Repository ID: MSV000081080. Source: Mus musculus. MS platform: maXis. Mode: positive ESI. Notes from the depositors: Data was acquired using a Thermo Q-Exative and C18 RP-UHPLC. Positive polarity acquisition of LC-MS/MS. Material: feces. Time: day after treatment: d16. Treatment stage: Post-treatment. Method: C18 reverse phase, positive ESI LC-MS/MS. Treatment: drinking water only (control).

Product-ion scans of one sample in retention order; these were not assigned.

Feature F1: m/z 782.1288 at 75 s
VERY STRONG (over 70%): [144.080]
STRONG (30 to 70%): [161.106]
MEDIUM (10 to 30%): [145.082, 622.025]
WEAK (up to 10%): [117.925, 159.025, 165.064, 299.126, 329.144, 353.128, 363.419, 414.080, 450.022, 458.146, 522.008, 554.145, 617.822, 669.620]

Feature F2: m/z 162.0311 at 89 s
VERY STRONG (over 70%): [116.049]
STRONG (30 to 70%): [89.039, 134.060, 144.045]
MEDIUM (10 to 30%): [62.028, 91.053, 100.001, 104.045, 105.032, 106.084, 110.008, 115.041, 117.056, 118.063, 119.021, 133.052, 143.036, 146.063]

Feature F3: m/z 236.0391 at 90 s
VERY STRONG (over 70%): [162.056]
STRONG (30 to 70%): [105.032, 202.018, 220.027]
MEDIUM (10 to 30%): [106.036, 134.060, 144.045, 174.021, 184.006, 184.991, 190.020, 190.048, 200.005, 206.011, 207.015, 210.042, 218.015, 223.017]

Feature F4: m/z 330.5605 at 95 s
VERY STRONG (over 70%): [162.055]
MEDIUM (10 to 30%): [202.017, 220.028, 246.007, 264.018, 282.028]
WEAK (up to 10%): [116.048, 134.059, 144.043, 163.058, 200.001, 206.013, 208.061, 224.024, 236.024, 238.038, 254.034, 256.050]

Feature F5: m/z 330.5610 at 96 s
VERY STRONG (over 70%): [162.056]
MEDIUM (10 to 30%): [144.044, 163.058, 202.018, 220.028, 238.040, 246.007, 264.018, 282.029]
WEAK (up to 10%): [184.008, 206.012, 208.062, 210.043, 218.012, 224.023, 236.025, 254.033, 256.051]

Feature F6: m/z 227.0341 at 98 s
VERY STRONG (over 70%): [162.056]
MEDIUM (10 to 30%): [116.049, 134.062, 144.044, 163.058, 174.022, 202.018, 210.044, 220.028, 224.020]
WEAK (up to 10%): [172.008, 184.007, 190.018, 192.032, 200.001, 208.028, 215.999, 218.013]

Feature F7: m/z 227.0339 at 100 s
VERY STRONG (over 70%): [162.055]
STRONG (30 to 70%): [116.049, 144.044]
MEDIUM (10 to 30%): [92.048, 134.059, 146.057, 163.059, 172.005, 174.026, 174.985, 184.007, 190.020, 202.018, 206.012, 210.044, 218.011, 220.028, 224.023]

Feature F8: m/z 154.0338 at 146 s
VERY STRONG (over 70%): [128.050]
STRONG (30 to 70%): [146.060]
MEDIUM (10 to 30%): [117.055, 145.053]
WEAK (up to 10%): [58.905, 79.013, 89.041, 91.052, 92.058, 93.047, 101.038, 105.032, 106.068, 127.043, 130.065, 132.044, 147.068, 148.070]

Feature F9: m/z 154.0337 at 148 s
VERY STRONG (over 70%): [128.049]
STRONG (30 to 70%): [146.060]
MEDIUM (10 to 30%): [117.057, 145.052]
WEAK (up to 10%): [96.051, 98.974, 103.053, 109.018, 111.018, 116.930, 119.079, 120.024, 124.975, 129.048, 130.067, 132.047, 140.033, 147.063]

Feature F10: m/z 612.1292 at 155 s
VERY STRONG (over 70%): [248.024, 266.035, 421.070]
STRONG (30 to 70%): [230.013, 439.080]
MEDIUM (10 to 30%): [231.016, 249.028, 267.035, 284.047, 422.073, 423.076]
WEAK (up to 10%): [110.069, 146.059, 174.052, 220.030, 316.009, 423.143, 440.079]

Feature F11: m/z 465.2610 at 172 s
VERY STRONG (over 70%): [86.096, 131.080, 186.114]
STRONG (30 to 70%): [110.071, 120.083, 136.074, 158.092, 164.107, 171.112, 175.120, 185.130, 197.125, 200.130, 242.148, 252.134, 255.107, 261.133, 417.223]

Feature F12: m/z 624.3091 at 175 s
VERY STRONG (over 70%): [622.029]
MEDIUM (10 to 30%): [540.006]
WEAK (up to 10%): [115.085, 143.081, 201.124, 231.060, 258.108, 302.098, 363.187, 373.132, 393.967, 413.972, 455.986, 475.995, 477.989, 541.007, 558.017, 563.301]

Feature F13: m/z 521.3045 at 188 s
VERY STRONG (over 70%): [157.097, 169.133]
STRONG (30 to 70%): [110.071, 120.080, 129.101, 136.074, 157.134, 185.092, 185.129, 187.146, 198.130, 215.138, 217.080, 294.214, 343.167, 360.201, 385.202, 502.351]

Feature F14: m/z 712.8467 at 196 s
VERY STRONG (over 70%): [299.124]
STRONG (30 to 70%): [215.101, 257.114]
MEDIUM (10 to 30%): [111.043, 134.061, 146.079, 151.086, 180.066, 195.077, 213.125, 237.124, 281.114, 289.139, 300.129, 326.167, 331.153, 474.175]
WEAK (up to 10%): [221.094]

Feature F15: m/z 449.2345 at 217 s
VERY STRONG (over 70%): [377.217, 449.236]
MEDIUM (10 to 30%): [107.047, 159.091, 166.071, 180.103, 216.102, 327.120, 378.219]
WEAK (up to 10%): [120.081, 124.078, 130.067, 136.077, 152.068, 187.143, 227.177, 234.143, 329.141]

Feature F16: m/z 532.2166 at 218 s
VERY STRONG (over 70%): [532.216]
WEAK (up to 10%): [86.097, 110.072, 116.071, 120.080, 130.085, 131.091, 132.067, 169.095, 173.128, 180.102, 235.143, 245.149, 263.138, 326.122, 331.215, 372.119, 530.187]

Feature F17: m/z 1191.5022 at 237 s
VERY STRONG (over 70%): [462.266]
STRONG (30 to 70%): [463.269, 480.278, 498.287]
MEDIUM (10 to 30%): [337.252, 481.281, 499.291, 516.298, 1013.579]
WEAK (up to 10%): [338.254, 464.268, 482.277, 500.288, 1014.578, 1031.587, 1032.590, 1111.545, 1112.547]

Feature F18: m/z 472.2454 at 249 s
VERY STRONG (over 70%): [180.102]
STRONG (30 to 70%): [351.185]
MEDIUM (10 to 30%): [168.065, 181.107, 229.074, 247.084, 303.172, 333.178, 347.161, 352.188, 369.195, 433.158, 451.166]
WEAK (up to 10%): [156.079, 255.085, 269.108, 345.147, 470.313]

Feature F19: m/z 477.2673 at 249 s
VERY STRONG (over 70%): [405.247, 477.267]
MEDIUM (10 to 30%): [406.250]
WEAK (up to 10%): [85.028, 120.080, 121.101, 123.116, 125.093, 144.100, 149.132, 261.220, 279.230, 347.207, 351.184, 352.186, 363.254, 369.199, 407.250]

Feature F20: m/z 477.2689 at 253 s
VERY STRONG (over 70%): [405.246]
STRONG (30 to 70%): [477.270]
MEDIUM (10 to 30%): [107.087, 126.021, 264.143, 333.184, 406.251]
WEAK (up to 10%): [91.052, 131.087, 136.072, 173.131, 180.102, 187.140, 281.186, 295.100, 347.199, 419.259, 475.289]

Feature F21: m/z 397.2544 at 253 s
VERY STRONG (over 70%): [397.256]
STRONG (30 to 70%): [395.240]
MEDIUM (10 to 30%): [116.074, 131.089, 133.103, 157.096, 203.052, 225.161, 272.128, 316.129]
WEAK (up to 10%): [119.090, 147.052, 224.128, 226.164, 245.186, 276.106, 359.153, 364.283]

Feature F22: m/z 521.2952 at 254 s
VERY STRONG (over 70%): [521.294]
STRONG (30 to 70%): [449.272]
MEDIUM (10 to 30%): [450.273]
WEAK (up to 10%): [107.087, 109.100, 120.088, 151.109, 171.112, 180.104, 243.088, 244.090, 250.108, 302.153, 379.161, 451.277, 518.307, 519.276, 519.324]

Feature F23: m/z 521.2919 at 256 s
VERY STRONG (over 70%): [449.272, 521.293]
MEDIUM (10 to 30%): [450.273]
WEAK (up to 10%): [117.070, 136.076, 148.003, 160.067, 163.110, 177.053, 241.099, 251.113, 287.129, 349.155, 378.146, 439.162, 451.282, 519.324, 519.376]

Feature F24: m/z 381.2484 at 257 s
VERY STRONG (over 70%): [105.070, 131.073, 149.099, 379.243]
STRONG (30 to 70%): [95.058, 117.093, 130.064, 145.103, 157.098, 180.103, 185.133, 186.126, 199.144, 203.144, 213.189, 231.140, 235.096, 244.112]

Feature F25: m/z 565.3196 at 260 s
VERY STRONG (over 70%): [565.319]
STRONG (30 to 70%): [493.297, 563.351]
MEDIUM (10 to 30%): [137.059, 177.054, 259.108, 259.164, 311.171, 494.303]
WEAK (up to 10%): [107.051, 115.087, 120.079, 130.086, 138.064, 173.055, 206.117, 293.154, 527.206]

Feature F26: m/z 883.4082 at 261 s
VERY STRONG (over 70%): [323.091, 617.249]
STRONG (30 to 70%): [101.075, 243.143, 298.106, 315.136, 422.157, 439.186, 618.250, 656.182]
MEDIUM (10 to 30%): [169.097, 180.099, 201.124, 236.112, 411.223, 421.171, 589.247, 752.414]

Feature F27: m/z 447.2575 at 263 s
VERY STRONG (over 70%): [375.235, 447.256]
MEDIUM (10 to 30%): [136.062, 376.239]
WEAK (up to 10%): [93.070, 133.104, 137.047, 140.106, 147.117, 159.118, 165.089, 173.132, 253.190, 297.217, 317.194, 377.244, 389.243, 445.255]

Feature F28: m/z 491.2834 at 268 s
VERY STRONG (over 70%): [419.261, 491.282]
MEDIUM (10 to 30%): [420.264]
WEAK (up to 10%): [135.117, 136.076, 147.042, 149.097, 159.117, 204.063, 209.135, 255.172, 351.186, 367.126, 368.136, 369.193, 433.278, 475.308, 489.313]

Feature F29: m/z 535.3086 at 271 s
VERY STRONG (over 70%): [535.309]
STRONG (30 to 70%): [463.288]
MEDIUM (10 to 30%): [142.938, 464.290]
WEAK (up to 10%): [120.082, 133.101, 183.066, 211.144, 249.186, 255.109, 311.171, 410.291, 463.387, 465.311, 477.303, 479.352, 532.327, 533.343]

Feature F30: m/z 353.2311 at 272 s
VERY STRONG (over 70%): [353.230]
MEDIUM (10 to 30%): [145.100, 223.133, 351.213]
WEAK (up to 10%): [81.069, 109.097, 119.085, 151.076, 178.060, 180.100, 183.118, 189.162, 209.133, 217.087, 225.051, 225.111, 246.146, 335.263]

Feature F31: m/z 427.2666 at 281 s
VERY STRONG (over 70%): [427.266]
MEDIUM (10 to 30%): [105.067]
WEAK (up to 10%): [107.048, 145.099, 159.116, 177.128, 180.101, 181.099, 193.081, 212.073, 221.154, 225.120, 233.080, 239.117, 239.177, 273.218, 371.253, 409.246]

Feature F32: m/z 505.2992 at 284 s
VERY STRONG (over 70%): [433.277, 505.299]
MEDIUM (10 to 30%): [434.281]
WEAK (up to 10%): [116.071, 123.113, 132.012, 136.077, 149.095, 169.103, 171.118, 189.130, 189.162, 249.107, 275.173, 355.262, 375.233, 435.283, 503.327]

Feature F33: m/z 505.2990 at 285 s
VERY STRONG (over 70%): [505.298]
STRONG (30 to 70%): [433.279]
MEDIUM (10 to 30%): [434.282]
WEAK (up to 10%): [93.070, 115.087, 119.086, 121.103, 131.085, 143.085, 213.164, 215.174, 241.140, 355.266, 435.285, 447.301, 502.323, 503.267, 503.332]

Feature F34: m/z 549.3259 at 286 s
VERY STRONG (over 70%): [549.325]
STRONG (30 to 70%): [477.304]
MEDIUM (10 to 30%): [478.308, 547.364]
WEAK (up to 10%): [119.085, 151.075, 177.055, 178.084, 189.084, 193.057, 277.171, 353.241, 355.259, 413.308, 479.307, 516.354, 528.207, 529.337]

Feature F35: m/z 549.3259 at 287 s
VERY STRONG (over 70%): [549.325]
STRONG (30 to 70%): [477.304]
MEDIUM (10 to 30%): [547.379]
WEAK (up to 10%): [112.090, 116.073, 145.028, 147.045, 175.119, 177.054, 180.098, 187.079, 240.073, 245.131, 337.259, 430.301, 478.306, 479.309, 546.351]

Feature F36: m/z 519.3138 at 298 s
VERY STRONG (over 70%): [447.293, 519.313]
MEDIUM (10 to 30%): [448.296]
WEAK (up to 10%): [142.938, 145.102, 175.148, 181.096, 188.070, 197.109, 197.131, 227.155, 273.166, 328.202, 389.251, 449.298, 516.335, 517.348]

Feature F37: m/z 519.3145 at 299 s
VERY STRONG (over 70%): [447.293, 519.314]
MEDIUM (10 to 30%): [448.296]
WEAK (up to 10%): [215.119, 328.203, 449.298, 517.349]

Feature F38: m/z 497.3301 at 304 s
VERY STRONG (over 70%): [131.071, 149.096, 333.148, 483.316]
STRONG (30 to 70%): [91.056, 133.098, 157.101, 161.129, 171.116, 189.126, 208.066, 227.148, 247.172, 319.242, 334.160, 335.188, 351.158, 497.326]

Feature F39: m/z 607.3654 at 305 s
VERY STRONG (over 70%): [607.365]
MEDIUM (10 to 30%): [535.345]
WEAK (up to 10%): [124.040, 132.062, 180.103, 275.163, 289.160, 299.135, 353.235, 385.222, 413.233, 413.266, 435.250, 528.290, 536.348, 605.331, 605.362, 605.411]

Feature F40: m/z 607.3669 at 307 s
VERY STRONG (over 70%): [607.365]
STRONG (30 to 70%): [535.344]
WEAK (up to 10%): [124.039, 137.063, 148.074, 150.091, 177.057, 209.133, 259.150, 271.146, 289.156, 293.180, 317.160, 375.195, 477.304, 487.273, 536.351, 605.384]

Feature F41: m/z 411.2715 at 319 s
VERY STRONG (over 70%): [411.271]
STRONG (30 to 70%): [395.296, 397.311]
MEDIUM (10 to 30%): [93.070, 119.085, 131.085, 145.100, 151.118, 161.133, 173.134, 187.109, 197.129, 199.147, 211.146, 227.180, 254.200, 299.202, 355.265]

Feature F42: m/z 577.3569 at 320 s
VERY STRONG (over 70%): [577.357]
STRONG (30 to 70%): [505.336]
WEAK (up to 10%): [142.939, 289.192, 506.339, 507.341]

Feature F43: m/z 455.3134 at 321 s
VERY STRONG (over 70%): [455.313]
STRONG (30 to 70%): [149.094, 161.131, 187.149, 335.189, 353.214]
MEDIUM (10 to 30%): [121.100, 135.118, 147.119, 155.082, 169.101, 173.134, 189.128, 189.161, 269.123, 333.168, 369.199, 439.316]

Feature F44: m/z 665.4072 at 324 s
VERY STRONG (over 70%): [665.406]
MEDIUM (10 to 30%): [593.387, 594.390]
WEAK (up to 10%): [93.071, 189.127, 227.175, 249.289, 313.236, 329.184, 453.269, 459.172, 471.277, 489.292, 521.199, 569.240, 607.405, 662.428, 663.295]

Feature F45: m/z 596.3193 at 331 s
VERY STRONG (over 70%): [162.055]
STRONG (30 to 70%): [190.051, 208.061]
WEAK (up to 10%): [144.043, 146.060, 159.119, 163.058, 180.103, 191.053, 209.065, 213.161, 335.240, 337.250, 344.171, 353.246, 355.261, 457.255, 458.262]

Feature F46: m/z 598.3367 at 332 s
VERY STRONG (over 70%): [162.055]
STRONG (30 to 70%): [190.050, 208.060]
MEDIUM (10 to 30%): [146.060, 163.058]
WEAK (up to 10%): [119.087, 144.043, 161.133, 180.102, 191.053, 209.066, 337.251, 353.249, 355.259, 356.266, 371.258, 457.253, 462.270]

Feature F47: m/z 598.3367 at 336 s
VERY STRONG (over 70%): [162.055]
STRONG (30 to 70%): [190.050, 208.061]
MEDIUM (10 to 30%): [163.058, 355.262]
WEAK (up to 10%): [146.061, 147.113, 154.931, 159.118, 180.102, 191.052, 192.063, 199.152, 209.062, 228.098, 319.248, 337.253, 353.245]

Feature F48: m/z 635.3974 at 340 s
VERY STRONG (over 70%): [635.397]
MEDIUM (10 to 30%): [563.376]
WEAK (up to 10%): [385.223, 505.335, 564.380, 565.383]

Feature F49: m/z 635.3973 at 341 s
VERY STRONG (over 70%): [635.397]
MEDIUM (10 to 30%): [563.376]
WEAK (up to 10%): [83.085, 443.260, 505.336, 515.303, 564.380, 565.381]

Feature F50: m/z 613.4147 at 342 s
VERY STRONG (over 70%): [131.070]
STRONG (30 to 70%): [103.076]
MEDIUM (10 to 30%): [101.081, 132.074, 162.053, 206.048, 311.018, 349.180, 371.275, 381.802, 413.265, 418.265, 453.260, 465.278, 475.268, 491.218, 491.305, 595.320]

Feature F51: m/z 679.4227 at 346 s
VERY STRONG (over 70%): [679.423]
WEAK (up to 10%): [108.088, 136.118, 146.060, 167.082, 216.142, 335.218, 337.247, 372.260, 389.179, 411.652, 427.203, 446.224, 621.417, 622.423, 663.397, 677.403, 677.425]

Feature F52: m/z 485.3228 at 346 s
VERY STRONG (over 70%): [228.046, 485.321]
STRONG (30 to 70%): [256.043, 335.189, 445.296, 483.306]
MEDIUM (10 to 30%): [135.083, 161.136, 175.149, 189.094, 325.253, 331.223, 341.129, 445.224, 447.233, 447.267, 461.196, 482.290]

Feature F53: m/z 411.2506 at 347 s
VERY STRONG (over 70%): [411.250]
WEAK (up to 10%): [109.101, 121.100, 131.084, 143.085, 145.099, 185.133, 199.146, 225.166, 242.905, 261.190, 307.239, 325.255, 326.247, 353.195, 353.243, 378.331, 397.313]

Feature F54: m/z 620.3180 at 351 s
VERY STRONG (over 70%): [230.043]
STRONG (30 to 70%): [413.265, 620.319]
MEDIUM (10 to 30%): [231.045, 540.006]
WEAK (up to 10%): [232.045, 248.054, 290.925, 331.953, 355.261, 393.968, 413.979, 414.270, 415.976, 455.990, 475.993, 477.987, 558.015]

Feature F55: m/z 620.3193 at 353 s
VERY STRONG (over 70%): [230.043]
STRONG (30 to 70%): [620.318]
MEDIUM (10 to 30%): [231.046, 413.265, 540.008]
WEAK (up to 10%): [125.991, 232.049, 287.946, 293.218, 331.960, 355.266, 393.969, 413.976, 414.269, 455.988, 475.990, 477.990, 558.016]

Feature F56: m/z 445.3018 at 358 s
VERY STRONG (over 70%): [445.303]
WEAK (up to 10%): [135.079, 159.116, 172.076, 175.108, 177.094, 180.074, 191.070, 191.109, 204.101, 235.104, 243.116, 269.186, 306.280, 309.216, 410.760, 425.322, 443.319]

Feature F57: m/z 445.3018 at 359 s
VERY STRONG (over 70%): [445.302]
MEDIUM (10 to 30%): [153.099, 306.278]
WEAK (up to 10%): [85.027, 133.100, 135.079, 143.085, 144.101, 181.099, 187.147, 203.142, 235.103, 379.180, 384.288, 397.244, 410.252, 427.291, 443.230]

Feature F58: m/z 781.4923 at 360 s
VERY STRONG (over 70%): [781.492]
MEDIUM (10 to 30%): [357.280]
WEAK (up to 10%): [83.049, 102.055, 106.066, 150.144, 254.086, 335.218, 424.116, 437.194, 445.304, 446.070, 451.161, 461.275, 470.259, 494.962, 709.469, 778.472]

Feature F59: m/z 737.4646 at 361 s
VERY STRONG (over 70%): [737.465]
WEAK (up to 10%): [167.095, 218.149, 239.150, 267.085, 276.137, 279.238, 291.257, 335.226, 344.201, 344.654, 350.253, 363.191, 373.266, 383.186, 463.720, 508.247, 679.463]

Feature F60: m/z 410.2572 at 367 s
VERY STRONG (over 70%): [243.208, 337.254, 355.263, 357.277]
STRONG (30 to 70%): [121.099, 131.089, 135.116, 149.133, 157.096, 161.131, 171.118, 187.147, 193.123, 201.166, 223.150, 261.189, 356.266, 373.272]

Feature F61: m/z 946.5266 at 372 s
VERY STRONG (over 70%): [263.138, 315.170]
STRONG (30 to 70%): [116.070, 229.156, 287.174, 384.229, 412.221, 428.250, 456.248, 462.237, 497.309, 525.307, 569.333, 577.301, 716.396, 832.465]
MEDIUM (10 to 30%): [429.256, 831.463]

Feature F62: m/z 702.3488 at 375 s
VERY STRONG (over 70%): [702.353]
MEDIUM (10 to 30%): [335.132, 464.176, 498.161]
WEAK (up to 10%): [143.089, 249.111, 263.136, 277.218, 281.102, 294.113, 336.129, 362.279, 434.160, 462.265, 464.122, 540.320, 644.008, 699.445]

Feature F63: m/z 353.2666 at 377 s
VERY STRONG (over 70%): [353.266]
STRONG (30 to 70%): [185.130]
MEDIUM (10 to 30%): [95.092, 105.073, 109.099, 113.021, 123.084, 131.081, 133.100, 147.117, 148.090, 149.064, 175.151, 185.075, 187.147, 213.142, 240.156, 331.883]

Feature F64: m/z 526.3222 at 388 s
VERY STRONG (over 70%): [526.322]
STRONG (30 to 70%): [490.311]
MEDIUM (10 to 30%): [119.087, 131.069, 490.267, 490.807]
WEAK (up to 10%): [165.093, 187.104, 195.006, 215.182, 222.131, 247.109, 259.143, 260.155, 263.139, 279.032, 375.227, 507.254]

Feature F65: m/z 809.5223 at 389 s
VERY STRONG (over 70%): [809.523]
WEAK (up to 10%): [131.068, 150.007, 165.056, 174.095, 213.122, 313.681, 327.214, 351.260, 361.156, 369.204, 408.295, 443.274, 549.187, 578.226, 639.071, 737.504, 738.510]

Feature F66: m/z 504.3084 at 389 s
VERY STRONG (over 70%): [504.309]
STRONG (30 to 70%): [468.299]
MEDIUM (10 to 30%): [166.061, 468.795, 469.303]
WEAK (up to 10%): [91.056, 131.076, 143.987, 165.093, 189.064, 194.114, 205.108, 241.072, 255.196, 342.105, 469.354, 470.375, 501.350]

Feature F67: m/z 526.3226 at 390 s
VERY STRONG (over 70%): [526.321]
STRONG (30 to 70%): [490.313]
MEDIUM (10 to 30%): [191.177, 197.096, 339.203, 361.077, 490.813, 491.320, 491.816]
WEAK (up to 10%): [105.039, 113.063, 142.946, 174.092, 205.132, 237.186, 394.847, 485.360, 490.856]

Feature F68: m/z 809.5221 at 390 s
VERY STRONG (over 70%): [809.523]
WEAK (up to 10%): [120.087, 140.073, 262.099, 283.181, 293.211, 330.386, 335.217, 373.139, 402.727, 413.150, 533.085, 737.499, 738.510, 749.448, 792.467, 801.438, 807.194]

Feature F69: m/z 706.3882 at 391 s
VERY STRONG (over 70%): [706.387]
WEAK (up to 10%): [86.098, 159.115, 235.160, 274.159, 275.196, 343.184, 352.251, 380.173, 408.050, 469.800, 496.329, 594.249, 625.395, 642.785, 703.386, 703.463, 704.386]

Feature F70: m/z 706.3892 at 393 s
VERY STRONG (over 70%): [706.388]
MEDIUM (10 to 30%): [703.362]
WEAK (up to 10%): [104.073, 221.083, 309.229, 325.924, 379.153, 396.167, 435.237, 437.209, 509.745, 517.295, 571.543, 584.659, 593.306, 621.389, 644.008, 662.970]

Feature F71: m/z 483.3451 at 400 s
VERY STRONG (over 70%): [483.344]
STRONG (30 to 70%): [184.073]
MEDIUM (10 to 30%): [104.107]
WEAK (up to 10%): [124.998, 137.099, 155.016, 166.062, 185.074, 195.131, 261.215, 311.188, 313.275, 313.305, 328.146, 427.278, 441.305, 481.293, 481.331]

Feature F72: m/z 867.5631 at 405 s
VERY STRONG (over 70%): [867.564]
WEAK (up to 10%): [244.130, 272.062, 339.188, 343.224, 517.245, 521.399, 554.468, 589.345, 608.346, 719.680, 739.045, 766.991, 795.540, 796.534, 797.541, 819.878, 849.269]

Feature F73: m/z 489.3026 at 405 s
VERY STRONG (over 70%): [489.303]
STRONG (30 to 70%): [453.291]
MEDIUM (10 to 30%): [107.083, 119.090, 120.081, 155.010, 158.966, 181.087, 252.157, 337.205, 358.885, 369.189, 401.158, 419.177, 437.183, 469.293, 486.360, 487.368]

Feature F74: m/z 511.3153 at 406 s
VERY STRONG (over 70%): [511.315]
STRONG (30 to 70%): [509.279]
MEDIUM (10 to 30%): [103.080, 355.220, 369.794, 475.302, 475.477, 509.348]
WEAK (up to 10%): [95.086, 161.137, 177.050, 184.124, 201.101, 240.137, 337.200, 351.195, 425.264, 475.805]
